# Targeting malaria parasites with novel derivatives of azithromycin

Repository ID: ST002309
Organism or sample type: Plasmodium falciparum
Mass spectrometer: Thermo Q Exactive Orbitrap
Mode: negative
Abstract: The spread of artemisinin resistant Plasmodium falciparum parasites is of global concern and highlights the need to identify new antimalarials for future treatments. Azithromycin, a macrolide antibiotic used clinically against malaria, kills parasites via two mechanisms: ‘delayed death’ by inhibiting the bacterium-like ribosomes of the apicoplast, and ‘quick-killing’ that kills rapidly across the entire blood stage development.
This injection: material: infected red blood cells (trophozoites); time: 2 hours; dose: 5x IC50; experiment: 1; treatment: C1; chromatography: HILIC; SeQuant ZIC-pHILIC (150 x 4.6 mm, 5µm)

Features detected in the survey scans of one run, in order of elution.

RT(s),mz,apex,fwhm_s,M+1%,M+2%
723,758.763,5.5e4,4,-,-
723,200.054,5.4e4,8,-,-
723,798.796,4.9e4,5,-,-
723,117.075,4.4e4,13,-,-
723,451.305,3.4e4,14,-,-
724,747.789,1.1e5,8,-,-
724,170.997,6.2e4,9,-,-
724,928.718,5.7e4,5,-,-
724,633.297,5.7e4,17,-,-
724,212.016,3.9e4,5,-,-
724,89.024,3.8e4,5,-,-
725,789.404,1.3e5,9,-,-
725,727.780,6.3e4,14,-,-
726,1037.657,4.0e4,8,-,-
727,246.109,6.1e4,15,-,-
727,702.793,5.9e4,12,-,-
727,255.048,5.9e4,19,-,-
727,718.305,5.9e4,14,-,-
727,253.086,4.6e4,15,-,-
727,156.064,4.4e4,13,-,-
727,548.826,4.1e4,10,-,-
727,188.917,3.6e4,14,-,-
728,663.806,1.1e5,18,-,-
728,919.702,5.2e4,12,-,-
728,122.958,5.0e4,12,-,-
729,838.060,7.3e4,5,-,-
729,115.004,5.5e4,16,-,-
729,666.781,5.0e4,9,-,-
729,932.695,4.9e4,5,-,-
729,898.210,4.2e4,13,91,-
730,719.764,8.0e4,12,-,-
730,96.970,6.4e4,13,-,-
730,789.783,5.0e4,10,-,-
730,199.170,4.2e4,12,-,-
730,1085.309,3.6e4,8,-,-
731,652.816,7.2e4,44,-,-
731,730.783,7.2e4,10,-,-
731,630.833,6.2e4,10,-,-
731,105.936,5.3e4,30,-,-
731,845.728,3.6e4,12,-,-
